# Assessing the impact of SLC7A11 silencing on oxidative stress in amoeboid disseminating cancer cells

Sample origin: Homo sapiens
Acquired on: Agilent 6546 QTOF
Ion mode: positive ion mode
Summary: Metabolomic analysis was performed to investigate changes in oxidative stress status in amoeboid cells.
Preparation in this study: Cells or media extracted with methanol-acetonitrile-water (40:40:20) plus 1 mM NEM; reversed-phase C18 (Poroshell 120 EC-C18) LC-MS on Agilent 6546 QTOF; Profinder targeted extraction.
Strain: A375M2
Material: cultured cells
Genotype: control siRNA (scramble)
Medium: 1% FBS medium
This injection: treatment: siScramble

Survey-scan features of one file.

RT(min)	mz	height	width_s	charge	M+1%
0.14	760.483	1.5e4	5	2	75
0.16	927.669	9.3e3	3	1	69
0.16	428.225	8.9e3	4	-	-
0.17	101.107	2.2e4	5	-	-
0.17	288.920	1.8e4	3	-	-
0.17	481.260	9.6e3	5	1	33
0.17	104.106	9.5e3	6	-	-
0.17	657.362	8.6e3	4	-	-
0.17	589.457	8.5e3	5	-	-
0.17	525.286	7.9e3	8	1	39
0.17	613.337	7.9e3	4	-	-
0.17	701.390	7.1e3	5	-	-
0.17	475.323	6.9e3	6	-	-
0.17	516.414	4.9e3	6	-	-
0.17	789.442	4.6e3	4	-	-
0.19	350.891	1.8e4	3	-	-
0.19	418.878	8.8e3	3	-	-
0.19	616.821	4.9e3	4	2	104
0.21	282.904	1.9e4	7	-	-
0.21	266.926	8.8e3	5	-	-
0.21	217.104	8.6e3	13	-	-
0.21	480.848	8.5e3	4	-	-
0.21	396.884	8.1e3	5	-	-
0.22	328.896	1.5e4	4	-	-
0.22	474.831	1.5e4	4	-	-
0.22	458.853	1.2e4	4	-	-
0.22	218.909	1.1e4	6	-	-
0.22	170.927	1.0e4	5	-	-
0.22	355.366	8.4e3	5	-	-
0.22	215.920	8.4e3	5	-	-
0.22	182.962	7.3e3	7	-	-
0.22	125.985	7.2e3	9	-	-
0.22	350.211	5.1e3	8	-	-
0.22	216.912	4.7e3	22	-	-
0.22	604.786	4.5e3	4	-	-
0.24	186.006	2.1e4	9	-	-
0.24	162.973	1.9e4	5	-	-
0.24	116.088	7.9e3	27	-	-
0.24	100.956	7.7e3	13	-	-
0.24	126.967	5.5e3	15	-	-
0.24	232.889	4.9e3	6	-	-
0.24	162.982	4.8e3	5	-	-
0.26	136.930	2.4e4	7	-	-
0.26	140.001	1.6e4	10	-	-
0.26	210.888	6.9e3	7	-	-
0.26	382.820	5.0e3	11	-	-
0.27	174.877	1.3e4	12	-	-
0.27	220.883	4.7e3	7	-	-
0.27	113.947	4.6e3	7	-	-
0.29	160.923	5.6e3	11	-	-
0.31	143.154	1.1e4	8	-	-
0.31	134.099	8.8e3	21	-	-
0.31	168.912	8.5e3	12	-	-
0.32	160.180	2.1e4	8	-	-
0.32	512.778	5.0e3	14	-	-
0.32	236.886	4.8e3	16	-	-
0.34	304.886	6.4e3	11	-	-
0.34	366.856	5.2e3	10	-	-
0.36	120.936	1.8e4	6	-	-
0.36	252.864	1.4e4	13	-	-
0.36	320.851	8.9e3	11	-	-
0.36	185.892	4.8e3	10	-	-
0.36	334.846	4.8e3	6	-	-
0.37	282.892	1.1e4	12	1	22
0.37	233.891	1.0e4	11	-	-
0.37	109.942	6.0e3	11	-	-
0.37	340.845	4.6e3	12	-	-
0.39	466.773	6.5e3	8	-	-
0.39	224.886	6.0e3	14	-	-
0.41	450.808	1.2e4	12	-	-
0.41	118.947	1.1e4	17	-	-
0.41	258.881	5.9e3	10	-	-
0.41	840.675	5.1e3	11	-	-
0.41	225.902	5.1e3	11	-	-
0.41	664.717	4.8e3	12	-	-
0.42	218.889	9.9e3	13	-	-
0.42	255.943	9.7e3	15	-	-
0.42	288.840	6.1e3	4	-	-
0.44	434.843	1.3e4	12	-	-
0.44	626.770	1.0e4	12	-	-
0.44	410.817	9.7e3	14	-	-
0.44	321.872	6.9e3	13	-	-
0.44	642.736	6.6e3	9	-	-
0.44	100.963	5.2e3	15	-	-
0.44	302.891	5.0e3	19	-	-
0.44	846.697	4.8e3	9	-	-
0.46	824.714	6.0e3	10	-	-
0.46	456.826	5.8e3	12	-	-
0.46	107.962	4.6e3	19	-	-
0.47	648.752	6.7e3	10	-	-
0.47	632.786	6.5e3	12	-	-
0.47	808.746	4.6e3	9	-	-
0.47	1000.677	4.5e3	12	-	-
0.49	314.878	6.1e3	13	-	-
0.49	818.696	5.7e3	9	-	-
0.49	1000.687	4.9e3	9	-	-
0.49	612.783	4.8e3	16	-	-
0.51	214.926	2.1e4	5	-	-
0.51	604.790	1.6e4	16	-	-
0.51	206.928	8.5e3	11	-	-
0.51	402.859	5.7e3	10	-	-
0.52	207.923	6.9e3	19	-	-
0.52	396.828	5.2e3	19	-	-
0.52	994.661	4.9e3	9	-	-
0.54	414.840	1.3e4	136	-	-
0.54	118.086	9.0e3	26	-	-
0.54	394.850	7.8e3	13	-	-
0.54	802.731	7.3e3	16	-	-
0.54	964.694	5.8e3	5	-	-
0.54	964.706	4.6e3	20	-	-
0.56	780.753	1.3e4	82	-	-
0.56	103.955	6.3e3	26	-	-
0.57	398.873	1.6e4	124	-	-
0.57	1100.735	5.6e3	5	-	-
0.57	788.743	5.2e3	23	-	-
0.59	1316.632	4.8e3	22	-	-
0.59	1132.692	4.7e3	9	-	-
0.61	590.802	1.5e4	58	-	-
0.61	780.771	5.5e3	8	-	-
0.62	1102.736	5.1e3	5	-	-
0.62	1140.665	4.6e3	10	-	-
0.64	918.770	1.6e4	40	-	-
0.64	574.835	1.3e4	50	-	-
0.64	532.408	8.0e3	20	-	-
0.64	948.739	4.5e3	52	-	-
0.66	750.797	9.5e3	40	-	-
0.66	1294.653	6.0e3	30	-	-
0.66	567.846	5.5e3	47	-	-
0.66	114.090	4.8e3	11	-	-
0.67	1080.744	1.2e4	24	-	-
0.67	766.765	1.2e4	45	-	-
0.67	757.770	4.9e3	26	-	-
0.67	1490.612	4.6e3	22	1	36
0.67	1122.721	4.6e3	18	-	-
0.69	728.818	1.6e4	28	-	-
0.69	252.143	1.0e4	61	-	-
0.69	1118.691	8.8e3	29	-	-
0.69	1276.721	5.5e3	21	1	38
0.69	568.847	5.3e3	48	-	-
0.69	1118.718	5.3e3	16	-	-
0.69	619.755	5.0e3	69	-	-
0.71	904.781	1.4e4	25	-	-
0.72	726.838	1.8e4	37	1	13
0.72	126.054	1.7e4	51	-	-
0.72	581.808	1.4e4	36	-	-
0.72	902.801	1.3e4	32	-	-
0.72	956.715	1.1e4	58	-	-
0.72	1292.672	9.0e3	23	1	30
0.72	392.884	6.4e3	79	-	-
0.72	1314.665	5.7e3	36	1	32
0.72	427.828	4.9e3	11	-	-
0.72	933.733	4.6e3	27	-	-
0.74	528.896	1.1e4	32	-	-
0.74	358.881	9.8e3	38	-	-
0.74	926.761	9.8e3	30	-	-
0.74	942.729	8.4e3	41	-	-
0.74	1308.639	6.1e3	35	-	-
0.74	354.859	6.1e3	58	-	-
0.74	795.717	4.6e3	43	-	-
0.76	1116.710	1.3e4	45	-	-
0.76	1094.732	1.2e4	32	1	15
0.76	1102.719	8.0e3	32	-	-
0.76	704.859	7.2e3	28	-	-
0.76	1270.695	6.0e3	36	-	-
0.77	1254.728	6.8e3	29	-	-
0.77	340.871	5.2e3	17	-	-
0.77	110.939	5.1e3	34	-	-
0.77	490.839	4.9e3	25	-	-
0.79	572.858	1.6e4	63	-	-
0.79	924.783	1.2e4	47	-	-
0.79	1132.679	8.8e3	41	-	-
0.79	1154.651	4.6e3	31	1	33
0.79	160.964	4.6e3	43	-	-
0.81	405.845	1.2e4	59	-	-
0.81	375.904	9.7e3	60	-	-
0.81	100.075	6.5e3	22	-	-
0.81	1468.636	5.6e3	38	-	-
0.81	1484.607	4.5e3	24	-	-
0.82	1100.745	8.6e3	45	-	-
0.82	880.822	5.6e3	33	-	-
0.82	1452.666	5.4e3	30	-	-
0.82	603.786	4.6e3	22	-	-
0.84	1078.764	9.5e3	40	1	17
0.84	1292.694	7.2e3	11	-	-
0.84	1468.646	5.3e3	12	-	-
0.84	114.091	4.8e3	34	-	-
0.86	748.820	1.3e4	46	-	-
0.86	394.872	7.9e3	68	-	-
0.86	391.884	7.6e3	61	-	-
0.86	1102.730	5.9e3	12	-	-
0.87	940.748	1.7e4	50	-	-
0.89	1276.706	7.7e3	37	-	-
0.89	1314.652	6.8e3	48	1	28
0.89	1330.615	5.4e3	24	-	-
0.91	590.820	5.5e3	15	-	-
0.91	1132.698	5.2e3	14	-	-
0.92	770.801	7.9e3	62	-	-
0.94	923.008	1.2e4	74	-	-
0.94	551.866	6.0e3	32	-	-
0.96	214.927	1.6e4	17	-	-
